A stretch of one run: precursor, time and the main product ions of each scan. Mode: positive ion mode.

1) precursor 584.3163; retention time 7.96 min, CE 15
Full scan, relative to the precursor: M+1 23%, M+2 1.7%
155.0117:100;392.2607:84;385.2177:60;193.1457:56;223.9484:53;541.2237:53;302.1778:51;407.9667:49;444.6988:42;496.9787:40;245.0963:38;383.1850:38;410.8373:38;229.1459:36;184.8885:33;342.7979:33;369.7421:33;489.5418:33;506.1832:33;536.7366:33;541.3510:33

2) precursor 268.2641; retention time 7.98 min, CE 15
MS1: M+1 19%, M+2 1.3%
268.2643:100;112.8896:12;256.7517:9;163.9957:9;241.0859:9;149.1458:9;153.8668:9;248.0051:9;151.1190:8;186.7929:8;262.0413:8;182.2035:8;208.0067:8;203.9790:8;211.9862:7;162.1463:7;201.0234:7;108.9466:6;216.0338:6;114.9972:6;129.0706:6;114.8602:5

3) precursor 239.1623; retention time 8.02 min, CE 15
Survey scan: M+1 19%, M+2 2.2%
159.1182:100;116.0614:49;143.3683:41

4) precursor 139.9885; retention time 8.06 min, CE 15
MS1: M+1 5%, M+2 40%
103.8803:100;101.0258:57;116.9295:57;135.0300:54;100.9561:50

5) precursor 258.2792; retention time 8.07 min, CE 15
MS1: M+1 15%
174.1003:100;241.1467:75;258.2755:71;159.1160:66;184.1113:45;234.1443:41;200.1181:39;152.9734:36;191.0781:36;217.0707:34;240.2642:34;212.0606:32;231.0811:32;149.8150:25

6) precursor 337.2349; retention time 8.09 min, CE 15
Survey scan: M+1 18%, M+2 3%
337.2397:100;211.0938:96;319.1922:61;164.0969:59;166.9351:52;337.2304:50;200.1112:48;278.1510:46;235.0845:41;215.0613:35;177.1278:33;191.1147:33;162.8803:31

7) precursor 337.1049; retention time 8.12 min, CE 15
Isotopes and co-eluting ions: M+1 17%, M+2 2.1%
337.1050:100;187.1267:13;175.9717:13;301.8414:13;269.3207:13;313.0671:12;170.1006:12;150.1879:11;307.7070:11;173.1440:10;255.2353:10;283.1650:10;306.9102:10;120.8417:10;240.1282:10;268.0792:10;147.8910:9;174.8080:9;175.0471:9;251.7950:9;119.0577:8;327.0652:8

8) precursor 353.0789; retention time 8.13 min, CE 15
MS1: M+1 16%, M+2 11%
170.9427:100;219.2108:83;321.9079:57;172.1174:43;142.0783:41;255.8662:41;257.7671:41;309.1786:39;323.0453:39;201.8680:37;272.3362:35;288.1462:31;311.2364:31;164.8737:28;246.1704:28;313.0144:28

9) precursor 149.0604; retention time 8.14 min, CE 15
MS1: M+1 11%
113.1706:100;133.0916:99;131.7758:56;132.0795:56;101.0131:52

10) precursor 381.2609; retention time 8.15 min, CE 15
381.2599:100;213.1933:80;241.1370:55;201.0213:42;307.1890:41;182.0710:38;254.8415:30;284.8331:28;376.6793:28;191.8659:27;244.8494:25

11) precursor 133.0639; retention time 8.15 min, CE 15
100.9586:100;129.1294:78;104.9228:67;133.0614:67

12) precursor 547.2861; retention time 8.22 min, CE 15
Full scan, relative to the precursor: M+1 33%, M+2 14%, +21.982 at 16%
499.2468:100;520.1825:100;372.3040:88;342.7921:83;180.9014:79;103.0222:71;509.1918:71;168.8940:67;480.0028:67;389.8061:63;295.8521:58;346.8149:58

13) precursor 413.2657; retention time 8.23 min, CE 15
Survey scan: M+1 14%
329.1608:100;178.0352:91;337.1310:74;147.1224:60;150.0409:56;238.0399:53;307.2611:51;396.2227:49;109.0106:46;184.8906:42;294.8193:40;310.0940:40;150.0361:39;270.8490:35;272.8447:35;289.8220:35;368.0829:35;169.1018:35

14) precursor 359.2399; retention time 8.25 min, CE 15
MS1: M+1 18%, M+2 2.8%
359.2402:100;328.6649:5;289.3473:4;328.7611:4;335.1403:4;234.0576:4;297.1906:4;319.8584:3;277.1361:3;348.1696:3;272.8369:3;337.2017:3;290.2604:3;111.9950:3;172.2194:3;207.8599:3;308.7702:3;350.1916:3;255.8196:3;247.1728:2;248.1049:2;340.1756:2

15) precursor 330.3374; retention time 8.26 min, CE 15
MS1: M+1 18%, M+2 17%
330.3409:100;118.0902:48;229.1153:42;232.8354:36;128.0622:35;155.0840:32;130.0683:30;290.1037:29;227.0295:28;243.9180:28;188.0193:25;271.2772:25;235.8521:22;241.1075:20;312.3302:18;106.0868:17;119.0888:17;289.0639:17;112.9123:16;315.1198:16

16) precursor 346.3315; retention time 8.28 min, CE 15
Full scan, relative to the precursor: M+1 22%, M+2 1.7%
346.3358:100;138.1655:93;152.0504:89;319.1629:79;176.1034:64;187.1455:64;237.1190:64;121.0892:61;314.1219:57

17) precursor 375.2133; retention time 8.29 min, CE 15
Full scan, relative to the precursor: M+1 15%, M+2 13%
189.8810:100;375.2078:92;246.1390:78;162.9437:70;137.1334:62;256.0718:50;175.1486:48;346.9513:48;255.8271:45;117.0717:43;225.1169:43;252.7497:37;255.7244:37;337.1985:37;358.1505:37;338.2038:35

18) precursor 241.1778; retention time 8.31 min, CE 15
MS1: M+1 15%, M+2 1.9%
208.0221:100;241.1796:94;130.1581:91;165.1780:72;229.9265:63;210.1143:56;215.8129:54;139.0544:50;189.9996:48;106.1067:46;156.9813:46;225.2274:46;206.9994:43;215.1239:43;220.0039:43;216.2722:41;222.9496:41;154.8523:39;171.1025:39;184.8629:39;198.7626:39;144.9465:37

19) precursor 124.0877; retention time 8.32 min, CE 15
116.3984:100

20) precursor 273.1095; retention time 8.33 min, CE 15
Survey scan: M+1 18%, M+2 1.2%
216.1396:100;163.1274:88;111.0004:83;236.0404:83;216.1748:77;230.0616:77;173.1326:74;189.0980:57;217.1014:51;148.0840:46;261.8331:43;180.0829:43

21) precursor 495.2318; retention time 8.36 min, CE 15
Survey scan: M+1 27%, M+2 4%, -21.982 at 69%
429.1344:100;412.1486:75;249.0962:73;118.9648:68;273.8062:61;276.8735:59;457.1736:59;385.1869:55;208.0919:52;124.9990:50;184.0717:48;358.7505:48;437.9716:48;457.3325:45;374.7193:43;395.4544:43;178.0792:43;115.9665:34;364.8215:34;495.2342:34;415.1181:32

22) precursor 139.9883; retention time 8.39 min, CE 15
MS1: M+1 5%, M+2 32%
130.1007:100;111.1385:76;107.9020:75;100.9576:69;101.9853:56;102.8546:47;109.0884:44;124.0244:36;107.9598:35;122.8652:30;116.9721:29;121.1344:25

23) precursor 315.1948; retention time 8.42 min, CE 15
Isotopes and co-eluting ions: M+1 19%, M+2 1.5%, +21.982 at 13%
128.0645:100;156.0434:63;217.8572:57;160.8537:50

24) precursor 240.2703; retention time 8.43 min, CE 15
155.9090:100;161.0586:81;226.1313:71;179.0927:48;223.0773:48

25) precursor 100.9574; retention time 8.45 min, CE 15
100.4779:100;100.2368:50

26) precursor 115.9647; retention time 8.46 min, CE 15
112.0874:100

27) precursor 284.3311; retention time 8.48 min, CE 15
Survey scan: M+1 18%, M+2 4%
284.3309:100;269.1401:24;151.0548:15;167.8675:14;124.0754:11;152.9875:10;132.0424:10;172.1066:9;231.0651:8;173.0589:7;270.2787:7;158.0948:7;116.0517:7;159.0833:7;192.8759:7;243.1381:7;254.1087:7

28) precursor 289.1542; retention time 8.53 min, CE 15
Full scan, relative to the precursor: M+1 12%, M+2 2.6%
187.1495:100;145.0080:58;249.2300:52;133.1022:49;190.1263:48;202.1385:41;219.2477:39;119.0841:35;227.0165:32;274.1503:30;261.1277:28;229.1920:27;233.9532:27;249.0526:25;213.7713:24;117.0607:23;123.1186:23;213.1310:21

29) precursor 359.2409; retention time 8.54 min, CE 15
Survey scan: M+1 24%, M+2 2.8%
359.2422:100;177.1759:53;119.0864:30;163.8312:10;341.1476:10;144.1728:10;274.1635:9;288.3432:7;120.0903:6;240.2651:6;344.1765:5;315.7427:4;263.0484:4;104.0512:3;104.0613:3;241.2665:3

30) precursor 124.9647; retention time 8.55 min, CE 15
124.0895:100

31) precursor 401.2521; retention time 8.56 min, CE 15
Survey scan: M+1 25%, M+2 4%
297.2982:100;283.2641:93;284.2687:31;226.8286:22;296.0667:22;356.1472:21;255.0623:20;298.1400:20;298.7315:20;161.8747:19;362.9847:18;254.2601:17;401.2478:16;284.2584:16;190.0985:15;174.0317:14;285.2710:14;298.2927:14;200.8602:14;227.1257:13;322.8710:13;280.7795:13

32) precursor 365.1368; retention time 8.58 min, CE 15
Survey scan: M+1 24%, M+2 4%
342.8429:100;178.8911:33;287.9662:31;126.0855:31;234.1307:27;331.2638:25;265.9529:25;191.0878:22;165.0704:22;302.7944:21;183.9928:20;235.2563:19;228.0973:19;257.0225:19;221.9848:18;347.1767:18;242.1610:16;244.7889:16;270.9644:16;291.0003:16;303.8641:16;244.2781:16

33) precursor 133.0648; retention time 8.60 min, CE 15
133.0615:100;100.9595:70

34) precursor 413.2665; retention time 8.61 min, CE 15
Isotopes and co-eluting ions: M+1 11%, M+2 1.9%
315.1485:100;310.3058:84;191.0187:74;297.2795:70;263.9660:65;354.1533:42;298.7014:40;109.1002:35;225.1622:35;242.8490:35;284.2620:33;345.1546:30;119.0501:28;323.8668:28;200.8638:26;213.0384:26;311.0980:26;377.7917:25

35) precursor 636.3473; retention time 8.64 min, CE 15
636.3491:100;311.6625:32;311.9828:13;330.9279:10;376.8255:9;486.5565:8;364.6772:7;373.2875:7;440.9511:7;454.7304:7;423.3095:7;346.1030:6;424.3228:6;416.9217:6;485.5687:6;617.4308:6;290.8185:5;393.2978:5;465.1653:5;274.0381:5;328.9100:5;392.2258:5

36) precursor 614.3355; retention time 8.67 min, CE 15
614.3372:100;257.1400:62;186.9173:54;452.7570:54;446.1187:51;450.0325:41;524.0614:41;382.6906:37;502.7637:37;600.0992:37;184.8862:37;273.0837:35;283.2649:29;295.1473:29;216.8343:27;460.7525:27

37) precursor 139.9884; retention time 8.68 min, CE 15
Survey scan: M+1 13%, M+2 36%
109.0472:100

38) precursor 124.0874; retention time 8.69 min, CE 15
124.0844:100

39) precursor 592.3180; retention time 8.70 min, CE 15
363.1988:100;169.0901:89;373.0594:84;217.0209:78;502.7275:76;259.7762:68;160.9657:65;198.8704:65;557.3634:59;341.8950:57;164.1100:54;365.1406:54;463.2491:54;537.3386:54;178.9868:51;332.7659:51;350.7590:51;534.3804:51;284.8112:49;286.8376:46;526.9116:43;555.5153:43

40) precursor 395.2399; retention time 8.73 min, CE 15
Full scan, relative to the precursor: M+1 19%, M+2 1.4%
395.2373:100;349.2378:72;349.2321:53;340.9205:26;202.8790:24;332.2916:22;348.1946:22;365.2910:22;379.2650:22;350.3672:21;374.7668:19;286.8324:18;211.1260:17;250.1126:16;333.8950:16;116.0508:15;176.0588:15;157.1165:15;218.0573:15;304.2299:15;350.2444:15;177.1886:13

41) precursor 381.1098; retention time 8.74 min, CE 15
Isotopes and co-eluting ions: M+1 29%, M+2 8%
315.1925:100;216.0952:97;372.0640:94;323.0266:80;200.0960:77;258.8234:77;289.0798:74;292.7741:74;339.1553:71;274.9687:69;206.8508:66;206.0443:63;169.0988:57;101.0407:56;252.8471:54;353.1611:54;337.1738:51;205.8048:49;133.1195:48;326.8535:43;191.0194:40;254.8442:40

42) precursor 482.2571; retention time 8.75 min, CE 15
344.1236:100;293.1309:60;470.7049:54;218.0541:46;357.1785:45;107.0888:35;151.0763:34;159.1183:29;377.3090:29;117.0925:26;219.7680:26;235.0966:23;355.0750:23;440.6783:23;105.9080:22;341.2938:22

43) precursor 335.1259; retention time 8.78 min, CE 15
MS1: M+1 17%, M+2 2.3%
335.1260:100;241.1451:13;145.1013:13;225.1373:13;180.9057:10;140.1234:9;297.2074:9;249.8410:9;122.0692:8;205.1989:8;314.0667:8;130.0264:7;221.8920:7;274.2950:7;282.9340:7;125.8404:7;179.0489:7;315.0336:7;188.9906:6;249.7786:6;233.0415:6;109.0314:6

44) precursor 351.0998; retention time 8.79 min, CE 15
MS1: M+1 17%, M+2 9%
153.9032:100;351.1040:79;210.1472:71;311.1997:60;208.9459:52;325.9968:50;214.0619:46;311.1687:46;270.0490:44;334.1823:44;224.1499:38;160.0426:37;136.8828:34;335.2243:27

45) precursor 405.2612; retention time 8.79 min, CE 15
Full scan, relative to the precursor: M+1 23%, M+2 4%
405.2608:100;255.1146:2;155.0675:1;171.0671:1;264.2003:1;300.1003:1;332.2636:1;362.1690:1;378.4526:1;293.1308:1;203.1713:1;252.7916:1;367.6509:1;204.0755:1;291.0816:1;359.1674:1;187.1079:1;296.7957:1;267.1391:1

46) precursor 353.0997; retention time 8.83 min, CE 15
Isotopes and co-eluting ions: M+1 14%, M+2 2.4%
172.0331:100;180.8669:73;201.0461:46;170.8828:38;156.9759:29;351.0998:25;164.8651:24;171.1152:21;271.8445:20;317.1089:20;197.9611:19;213.1321:19;185.0315:19

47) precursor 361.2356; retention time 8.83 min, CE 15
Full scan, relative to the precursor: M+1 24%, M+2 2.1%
361.2338:100;149.0258:40;148.1145:29;169.0803:29;184.8892:27;185.8964:24;233.1516:24;166.0624:23;145.1019:22;136.0208:18;182.9684:17

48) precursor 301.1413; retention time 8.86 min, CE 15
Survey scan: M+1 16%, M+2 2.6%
301.1373:100;229.7561:78;254.1887:73;121.8330:72;220.2586:72;186.0644:68;196.8957:68;145.1466:62;190.0160:62;237.1674:62;144.0681:58;298.2886:58;173.0265:57;192.0566:55;193.8706:53;150.0708:48;117.0466:48;223.0745:47;156.8914:45;193.0090:45;185.1067:43;176.8559:42

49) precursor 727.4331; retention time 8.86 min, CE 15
727.4324:100;140.9630:7;113.1188:6;567.0277:6;336.1272:5;571.0071:5;613.6254:5;595.6660:5;441.1920:5;644.1791:5;532.7156:4;690.1147:4;722.0137:4;592.2422:4;542.1595:4;355.9963:4;600.2962:4;372.0130:4;373.1945:4;616.5988:4;692.3932:4;415.3842:4

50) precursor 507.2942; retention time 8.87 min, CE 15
507.2998:100;131.0547:56;163.0587:50;233.0809:43;451.2126:37;344.2982:34;318.2452:28;464.1922:28;173.9186:26;419.3392:26;336.2274:25;334.8022:24;346.7925:24;380.1579:24;479.1653:24;502.6053:24;284.8149:23;461.3882:23;403.8061:22;129.9988:21;326.3073:21;429.3217:21

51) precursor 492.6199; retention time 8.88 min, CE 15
415.2292:100;404.9070:80;478.3383:80;204.8420:76;416.2704:73;441.9554:64;458.1660:60;383.3965:56;453.2789:56;355.1532:53;264.8899:44;182.8967:42;169.8685:36;416.8936:36;196.9196:31

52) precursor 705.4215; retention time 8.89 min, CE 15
705.4225:100;544.4753:6;460.8156:6;316.1885:6;514.5604:5;283.1869:5;639.8708:5;536.6219:4;669.3589:4;685.4177:4;279.9853:4;622.2227:4;641.6467:4;486.7288:4;580.3024:4;588.9954:4;596.3378:4;691.7129:4;402.7813:3;436.6876:3;492.8667:3;524.6802:3

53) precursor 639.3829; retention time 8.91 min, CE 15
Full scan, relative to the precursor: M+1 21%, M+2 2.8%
639.3820:100;433.7604:7;636.7543:5;105.9918:5;446.3197:5;268.8860:4;407.0267:4;542.3752:4;515.4760:4;564.5279:4;597.8236:4;227.9667:4;228.1103:4;259.2045:4;520.6458:3;341.3906:3;435.0113:3;567.7982:3;607.7885:3;289.0101:3;558.6683:3;429.9232:3

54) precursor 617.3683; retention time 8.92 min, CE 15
617.3654:100;617.3773:34;463.2538:10;438.7599:10;476.5165:9;200.8633:6;415.1911:6;511.0829:6;305.0450:6;152.8600:6;400.2831:6;480.1654:6;170.0907:5;509.5475:5;420.7280:5;485.7653:5;349.9826:5;448.2632:5;507.4721:5;549.4662:5;180.1120:5;295.0648:4

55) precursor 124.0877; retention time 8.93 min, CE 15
124.0890:100;124.0846:19

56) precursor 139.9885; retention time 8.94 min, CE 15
100.9587:100;100.9532:44

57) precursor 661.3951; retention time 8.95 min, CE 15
661.3898:100;661.4013:77;657.0339:61;410.6884:38;625.0887:27;382.7729:26;507.0233:25;621.1142:25;303.8792:25;471.8498:23;338.1052:19;545.7023:19;421.1088:18;551.3104:18;335.1303:17;588.0042:17;470.0005:16;518.3464:16;535.6659:16;439.1967:15;457.8320:15;468.2108:15

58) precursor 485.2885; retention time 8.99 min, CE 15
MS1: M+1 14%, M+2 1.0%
485.2946:100;485.2841:57;329.9094:8;338.2509:8;374.9555:8;355.3797:8;393.0273:8;349.3069:8;231.1179:7;368.8475:7;248.9378:7;214.9124:7;149.9893:6;119.8808:6;301.9884:6;409.7472:6;391.1939:6;400.0676:6;400.8798:6;442.2458:6;286.2560:6;206.9690:5

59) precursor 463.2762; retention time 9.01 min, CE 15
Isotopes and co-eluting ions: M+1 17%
463.2703:100;463.2809:73;295.3144:19;292.3064:16;338.9457:10;346.7885:10;259.1481:10;375.7934:9;220.7588:9;376.1998:9;201.8619:8;453.1447:8;107.9659:8;150.0727:8;231.1367:7;347.1670:7;423.9482:7;382.6938:7;188.1093:7;208.1801:7;385.1828:7;169.1015:7

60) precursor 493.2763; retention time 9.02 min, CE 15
329.1863:100;312.9988:96;344.1996:92;424.8170:92;482.9232:92;319.7862:89;469.0999:89;359.7399:85;178.9584:81;440.2021:81;311.0825:77;457.6845:77;481.4722:77;303.1585:73;447.3011:69;268.2638:62;320.8307:62;354.0751:62;255.2058:58;390.8215:58;419.7489:54

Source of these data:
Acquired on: Waters SYNAPT G2-S
